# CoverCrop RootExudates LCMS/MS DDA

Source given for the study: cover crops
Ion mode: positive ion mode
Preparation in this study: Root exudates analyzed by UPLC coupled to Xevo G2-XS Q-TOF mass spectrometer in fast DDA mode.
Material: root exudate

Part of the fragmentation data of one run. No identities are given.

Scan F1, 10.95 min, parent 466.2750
185.1450	7
216.0406	6
224.0691	5
256.2467	5
309.8067	6
385.1756	100
385.1921	20
422.2335	11
425.2112	5
432.0285	7

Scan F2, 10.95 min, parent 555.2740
133.0870	62
177.1175	48
250.1796	50
292.0976	100
355.3108	48
385.1724	61
386.1797	58
446.2763	42
469.2313	59
493.3086	88

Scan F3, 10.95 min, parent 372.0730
149.0471	9
171.1148	9
175.1553	8
266.9904	23
267.0024	100
267.0175	28
267.9936	13
268.0041	39
269.0034	38
282.0420	9

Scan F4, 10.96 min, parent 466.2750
284.2707	3
285.0451	4
305.1041	2
310.1435	3
338.2223	5
385.1788	100
422.2362	8
425.2576	6
425.3235	2
426.2170	3

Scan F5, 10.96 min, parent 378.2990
109.1047	17
252.1689	17
263.0932	15
291.1205	15
296.8146	21
297.2338	100
297.2489	31
337.2498	15
342.0280	15
346.2751	15

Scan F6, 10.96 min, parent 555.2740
89.0600	55
112.1101	36
175.1154	56
177.1126	38
227.1377	100
263.1068	38
438.2272	45
459.3819	46
517.3987	43
526.3056	44

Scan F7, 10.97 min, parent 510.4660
256.2643	100
270.2377	13
271.1862	12
281.2492	31
379.2872	13
469.2675	18
470.3565	19
470.3730	16
470.3885	13
471.1827	20

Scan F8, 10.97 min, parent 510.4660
192.9442	11
228.2288	19
256.2637	100
257.2681	35
281.2458	44
281.2589	11
297.9758	11
385.1663	12
385.1823	23
470.3598	23

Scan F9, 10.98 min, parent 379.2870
85.1022	12
131.0213	27
179.0692	21
247.0945	17
297.2337	100
297.2467	92
298.2340	46
298.2459	39
322.1894	14
338.2375	15

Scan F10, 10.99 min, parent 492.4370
83.0901	32
117.0936	40
153.0208	43
193.0887	49
220.1377	42
338.1497	100
410.9505	38
430.3304	35
451.3290	89
452.3271	38

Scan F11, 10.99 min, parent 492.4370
165.0607	50
191.9913	48
205.0850	50
267.1509	100
274.1963	78
295.2112	48
364.9914	54
385.1918	52
408.3150	90
430.3559	78

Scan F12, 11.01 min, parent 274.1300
131.0739	26
132.0468	29
145.1023	30
187.1023	30
203.0911	36
219.0836	28
227.1565	49
245.1200	100
259.1355	64
274.1265	35

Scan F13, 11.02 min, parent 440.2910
144.1038	6
255.1396	6
287.0924	5
311.2043	49
312.2163	9
339.2043	10
356.2648	8
367.2609	100
367.2773	44
368.2589	7

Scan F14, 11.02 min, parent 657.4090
133.0843	37
133.0902	100
177.1159	67
297.1353	36
409.2583	47
455.9807	36
516.1717	40
545.8295	43
549.4031	38
618.0793	48

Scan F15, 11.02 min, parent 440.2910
72.0464	8
255.1357	5
255.1492	14
286.1898	4
311.2039	84
339.1850	5
356.2635	7
367.2633	100
368.2705	10
384.2631	6

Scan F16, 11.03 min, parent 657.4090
161.1134	23
192.0508	22
261.9369	23
341.2209	24
385.1811	35
459.2892	100
489.2140	23
514.3712	22
617.2881	23
627.4668	33

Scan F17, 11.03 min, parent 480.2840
226.2310	39
291.1898	13
299.0849	20
319.1599	24
407.2548	87
407.2686	51
408.2592	40
435.2478	100
435.2673	70
436.2490	50

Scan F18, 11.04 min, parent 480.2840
155.1008	9
318.1667	16
319.1643	18
332.2355	9
407.2174	8
407.2552	100
408.2574	33
408.2870	9
435.2459	87
436.2593	24

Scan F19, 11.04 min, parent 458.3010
311.2052	59
328.1998	14
367.2673	100
367.2854	18
369.2482	25
414.2150	10
418.1705	12
440.3034	35
440.3211	45
441.3209	45

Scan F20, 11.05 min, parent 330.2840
135.1129	16
146.0962	25
162.0957	25
190.1676	19
218.1610	17
226.1311	40
246.1568	12
270.2490	12
271.2538	14
330.2821	100

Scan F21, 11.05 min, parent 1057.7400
153.1212	36
257.1334	44
424.2918	81
860.7451	47
955.1789	51
976.7329	49
989.2344	63
1014.9363	100
1018.5264	43
1041.7947	41

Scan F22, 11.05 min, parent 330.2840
71.0873	56
100.0789	64
109.1015	87
145.1028	53
148.1126	96
161.1329	53
202.0880	73
202.1056	67
289.2737	100
317.2177	80

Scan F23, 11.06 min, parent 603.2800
89.0580	7
144.0786	6
309.1316	100
309.1429	36
310.1408	16
476.3303	6
499.0422	6
500.2439	7
530.3259	6
603.2778	31

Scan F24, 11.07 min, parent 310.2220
93.0773	100
95.0826	91
95.0913	89
135.1166	74
205.1967	61
229.0296	83
237.0941	63
270.0317	61
270.2875	63
281.2150	67

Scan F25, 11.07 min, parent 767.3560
190.9080	6
203.1817	3
283.1577	3
342.2227	5
454.1699	3
501.3085	3
652.0335	3
663.5958	4
708.3804	5
767.3594	100

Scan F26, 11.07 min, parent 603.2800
99.0763	14
133.0864	15
231.1622	15
309.1358	100
310.1340	12
317.1584	14
380.3267	11
382.7011	10
431.7478	11
447.2955	11

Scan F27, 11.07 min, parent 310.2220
57.0676	45
67.0540	51
121.1061	100
209.1248	77
228.1779	51
253.1668	53
253.1835	89
281.2191	53
292.2101	62
297.0811	66

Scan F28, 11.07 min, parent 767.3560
261.2325	4
397.7264	3
516.2819	3
526.8815	3
641.1509	4
677.0725	3
683.1723	4
707.3591	6
724.4352	3
767.3652	100

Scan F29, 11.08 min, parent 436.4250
109.1045	8
111.1166	9
170.0508	11
313.1806	11
350.2386	7
354.3560	7
354.3783	100
355.3790	12
396.2512	6
415.7869	19

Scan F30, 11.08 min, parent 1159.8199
558.3736	14
578.7073	24
664.4330	15
727.4128	20
830.4901	11
896.8961	16
930.1458	11
965.6609	28
1095.9041	11
1159.8256	100

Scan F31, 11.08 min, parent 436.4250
182.1539	7
195.1251	11
231.0960	10
245.2006	7
296.1224	10
354.3722	100
354.3914	20
355.3878	31
391.2063	7
395.2610	8

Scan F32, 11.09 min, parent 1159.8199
737.4216	20
947.3524	14
1067.9474	25
1070.5630	24
1119.5093	14
1120.9462	19
1133.3081	15
1138.6089	15
1148.6614	19
1159.8337	100

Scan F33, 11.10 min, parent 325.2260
79.0570	34
97.1052	100
98.9656	52
107.0850	67
185.1031	47
186.2233	33
190.1615	34
285.0978	70
285.1072	69
285.1144	34

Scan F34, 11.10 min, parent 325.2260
109.1059	23
123.1152	27
123.1225	28
125.1368	17
165.0713	29
207.2137	22
237.1697	17
285.1026	100
293.1315	25
308.2409	20

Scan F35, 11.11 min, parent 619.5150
231.2090	14
249.1704	13
329.2692	15
345.2935	22
346.2802	12
363.2980	100
364.3136	21
407.3103	17
591.3968	16
602.5392	13

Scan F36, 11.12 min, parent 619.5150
188.1175	28
257.1976	41
289.1130	36
317.1400	30
363.2985	100
364.2990	40
448.3499	27
487.7989	32
564.3119	56
601.2978	33

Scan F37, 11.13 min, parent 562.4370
107.9700	68
123.9413	57
145.0308	68
239.1615	73
267.1928	57
443.4885	100
454.6802	64
464.3816	57
480.3298	100
545.2967	55

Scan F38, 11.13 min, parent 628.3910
101.1105	67
213.1342	74
303.0623	80
331.1599	82
337.1203	100
359.1304	57
527.9620	61
542.3013	59
600.3875	96
618.6654	78

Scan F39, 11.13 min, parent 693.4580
287.2260	58
425.2423	56
430.2031	53
444.7321	49
474.9649	49
510.4139	53
534.3564	100
612.3744	65
665.4448	58
675.4501	51

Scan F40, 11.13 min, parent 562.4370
259.1086	97
283.2553	100
306.2397	75
397.2917	69
404.2869	69
417.3031	72
447.2151	92
447.2681	86
526.2675	69
531.3408	78

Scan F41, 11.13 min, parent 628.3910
285.1108	100
303.1916	78
321.2034	44
359.2456	56
384.2967	59
431.2660	52
480.1676	62
493.1895	86
567.2582	48
609.8754	54

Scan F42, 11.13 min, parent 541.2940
147.0923	27
263.0728	25
372.0726	43
373.1247	100
373.1439	25
390.0280	27
455.3050	36
467.3047	38
467.8143	32
501.2552	30

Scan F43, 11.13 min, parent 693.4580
150.0863	11
164.9321	8
270.1153	8
406.7823	9
409.1893	13
531.4048	8
539.8435	11
678.0704	10
685.3351	21
693.4655	100

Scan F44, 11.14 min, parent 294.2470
91.0521	92
105.0678	78
203.1517	57
209.1138	69
225.1228	87
233.1219	92
250.1628	98
251.1389	71
266.2009	61
274.1654	100

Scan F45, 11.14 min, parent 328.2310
172.1164	55
214.1649	92
223.1484	58
229.0718	100
241.1031	62
243.0225	70
268.9765	73
270.9564	89
312.0411	85
323.0429	62

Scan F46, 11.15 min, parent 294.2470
81.0714	43
109.1058	42
112.0803	42
133.0649	60
138.9808	100
200.1380	43
214.1578	40
237.0971	44
279.1400	57
280.2092	43

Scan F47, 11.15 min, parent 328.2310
77.0077	30
115.0583	43
130.9626	34
187.1486	30
199.0555	30
252.9593	98
268.9864	100
270.2333	35
278.2221	36
296.1571	35

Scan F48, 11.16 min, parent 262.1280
121.0665	10
121.0744	14
131.0291	25
133.1064	13
232.1117	19
232.1258	11
233.1271	14
234.1242	27
246.1266	18
247.1377	100

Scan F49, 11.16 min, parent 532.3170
159.1165	13
281.0855	13
287.1512	13
290.1525	12
342.2264	20
420.1151	16
445.2852	13
457.1868	14
496.3286	100
496.8226	53

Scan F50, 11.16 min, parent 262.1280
95.0809	13
97.0284	33
107.0631	14
129.0704	14
221.0479	17
232.1195	24
246.1260	22
247.1315	79
247.1442	100
262.1281	24

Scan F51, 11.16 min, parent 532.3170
131.0994	16
234.0866	38
314.2194	23
348.9467	15
372.7402	18
429.3018	24
430.2978	18
438.7919	19
493.2387	24
496.3291	100

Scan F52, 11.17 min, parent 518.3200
191.1068	78
209.1133	82
211.1131	78
249.1029	61
311.2623	76
369.2291	53
419.2577	100
438.2495	49
481.8564	53
486.3234	84

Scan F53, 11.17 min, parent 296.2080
69.0359	42
69.0744	42
88.0753	63
111.0769	40
129.0751	40
167.0513	69
185.1019	49
256.2684	62
266.0436	54
281.1329	100

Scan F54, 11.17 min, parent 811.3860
213.1698	4
317.1711	4
429.2378	6
434.1471	4
711.3665	4
751.3486	5
758.7329	5
771.0232	4
772.3217	8
811.3897	100

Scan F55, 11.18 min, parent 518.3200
95.0891	44
96.9264	45
131.0684	100
131.0725	38
283.1670	39
396.1299	57
397.1288	93
397.1563	54
417.7444	42
438.1525	58

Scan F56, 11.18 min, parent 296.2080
105.0917	34
184.1147	30
185.1239	38
212.0466	54
212.1225	33
213.1515	46
225.0773	40
239.1721	33
256.2530	32
256.2638	100

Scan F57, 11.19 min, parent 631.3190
95.0511	49
245.0745	35
363.3249	72
461.3310	38
494.3106	33
511.7000	31
531.3894	36
535.3301	54
591.2811	31
596.4003	100

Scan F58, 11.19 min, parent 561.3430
117.0933	62
269.8534	82
283.1791	73
351.2207	78
385.1786	89
443.1911	73
498.3394	80
525.3387	64
534.0104	100
534.6718	98

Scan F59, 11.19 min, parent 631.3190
126.0457	24
304.7535	25
401.1582	25
477.1091	23
500.3626	33
536.3432	25
560.2153	35
577.4820	44
609.8867	30
631.3157	100

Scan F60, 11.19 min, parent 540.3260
193.1671	45
259.1028	45
263.1506	66
273.0755	47
335.2201	36
392.7532	40
459.1861	100
471.4072	47
499.3051	52
505.3525	66
